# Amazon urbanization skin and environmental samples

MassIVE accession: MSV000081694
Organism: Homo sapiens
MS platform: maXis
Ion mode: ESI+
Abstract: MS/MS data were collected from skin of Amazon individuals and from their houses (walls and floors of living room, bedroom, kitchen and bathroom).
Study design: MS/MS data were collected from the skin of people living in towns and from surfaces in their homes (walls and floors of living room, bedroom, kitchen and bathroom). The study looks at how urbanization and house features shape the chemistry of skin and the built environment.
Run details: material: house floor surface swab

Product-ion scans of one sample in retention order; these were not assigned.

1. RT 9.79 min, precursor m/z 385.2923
msms:
  385.292: 100
  383.321: 11
  383.305: 10
  239.063: 7
  75.100: 6
  233.178: 6
  353.246: 6
  201.048: 5
  204.144: 5
  226.940: 5
  146.029: 5
  127.113: 5
  184.996: 5
  191.067: 5
  383.131: 5
  122.107: 5
  200.102: 5
  307.202: 5

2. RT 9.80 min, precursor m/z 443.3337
msms:
  443.334: 100
  303.170: 11
  405.313: 10
  417.173: 10
  277.112: 10
  260.161: 9
  137.099: 9
  347.219: 9
  307.153: 9
  374.261: 8
  205.074: 8
  399.172: 8
  441.333: 8
  376.213: 7
  211.090: 7
  413.405: 7
  277.135: 7
  177.164: 7

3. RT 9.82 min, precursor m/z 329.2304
msms:
  329.231: 100
  209.119: 19
  288.205: 13
  173.086: 13
  163.102: 12
  295.227: 12
  293.181: 12
  166.129: 12
  147.047: 11
  327.182: 11
  221.161: 11
  327.241: 11
  100.090: 11
  253.104: 11
  267.157: 11
  124.083: 11
  137.134: 10
  227.128: 10

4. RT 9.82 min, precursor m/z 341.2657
msms:
  341.268: 100
  339.176: 14
  151.111: 13
  95.049: 11
  181.084: 10
  299.192: 10
  339.732: 10
  125.128: 10
  158.038: 10
  211.139: 10
  339.220: 10
  211.076: 9
  294.012: 9
  339.294: 9
  307.233: 9
  278.965: 9
  163.905: 8
  225.146: 8

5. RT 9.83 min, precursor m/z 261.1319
msms:
  261.129: 100
  178.141: 22
  218.151: 21
  200.139: 18
  202.093: 18
  120.044: 15
  259.116: 15
  173.083: 15
  80.952: 14
  162.100: 14
  177.111: 14
  175.127: 14
  221.152: 13
  186.123: 13
  243.130: 12
  245.180: 12
  243.102: 10
  172.093: 9

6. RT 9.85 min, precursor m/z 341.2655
msms:
  341.267: 100
  339.212: 27
  111.065: 21
  101.021: 21
  182.130: 19
  183.097: 18
  303.146: 18
  339.245: 18
  253.135: 17
  222.132: 17
  209.151: 16
  242.189: 15
  223.119: 14
  240.049: 14
  226.144: 14
  300.097: 14
  175.040: 13
  305.198: 13

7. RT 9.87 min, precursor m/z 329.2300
msms:
  329.230: 100
  327.231: 27
  235.016: 20
  177.055: 20
  292.198: 20
  113.094: 19
  128.121: 19
  101.071: 18
  327.392: 18
  233.090: 18
  284.820: 18
  262.137: 18
  273.183: 18
  289.137: 18
  327.256: 18
  90.971: 16
  189.165: 16
  246.137: 16

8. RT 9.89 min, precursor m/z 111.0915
msms:
  111.092: 100
  110.070: 31
  111.062: 16
  110.900: 7

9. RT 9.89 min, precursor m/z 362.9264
msms:
  226.951: 100
  158.966: 96
  361.232: 47
  167.074: 29
  304.070: 27
  361.197: 27
  332.258: 26
  250.186: 25
  317.177: 25
  90.983: 24
  230.231: 23
  293.116: 23
  321.227: 23
  361.157: 22
  197.074: 22
  127.149: 21
  155.083: 21
  217.088: 20

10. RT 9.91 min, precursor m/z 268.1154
msms:
  186.112: 100
  268.117: 67
  101.060: 22
  87.042: 18
  172.122: 17
  102.066: 15
  173.098: 14
  209.120: 14
  217.193: 14
  266.152: 13
  163.076: 13
  201.104: 12
  242.155: 12
  156.015: 11
  172.095: 11
  219.058: 11
  250.158: 11
  205.148: 11

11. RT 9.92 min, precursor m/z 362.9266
msms:
  226.951: 100
  158.964: 29
  124.045: 24
  361.168: 24
  209.151: 23
  143.085: 21
  246.131: 20
  200.122: 20
  281.127: 19
  260.170: 18
  159.963: 18
  227.953: 18
  90.977: 17
  361.153: 16
  267.146: 15
  264.162: 13
  324.026: 13
  205.159: 13

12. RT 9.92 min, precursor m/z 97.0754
msms:
  97.076: 100
  96.062: 27
  97.126: 9

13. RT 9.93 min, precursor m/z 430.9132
msms:
  226.951: 100
  429.317: 30
  90.977: 18
  158.963: 15
  227.962: 15
  167.089: 9
  193.996: 9
  228.959: 8
  306.164: 8
  182.898: 8
  428.385: 8
  230.131: 8
  91.977: 8
  382.170: 8
  429.179: 8
  247.139: 8
  210.118: 7
  277.141: 7

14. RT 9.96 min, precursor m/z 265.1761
msms:
  165.117: 100
  206.137: 99
  207.123: 76
  249.150: 54
  265.174: 50
  148.086: 43
  206.177: 32
  81.070: 31
  227.818: 30
  124.089: 29
  207.162: 29
  100.074: 26
  166.097: 26
  208.120: 25
  86.054: 24
  85.072: 21
  162.093: 21
  219.105: 19

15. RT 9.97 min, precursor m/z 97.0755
msms:
  89.506: 100
  97.073: 61
  88.063: 57
  88.162: 38
  92.772: 7

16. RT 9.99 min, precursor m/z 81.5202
msms:
  79.017: 100
  79.101: 8
  78.949: 7

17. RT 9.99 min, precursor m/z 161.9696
msms:
  141.957: 100
  125.982: 86
  117.978: 66
  159.968: 57
  143.995: 54
  113.960: 48
  97.966: 46
  115.962: 45
  142.061: 43
  159.085: 43
  139.045: 38
  122.963: 34
  118.974: 32
  137.826: 32
  133.051: 30
  160.082: 29
  143.054: 29
  153.961: 29
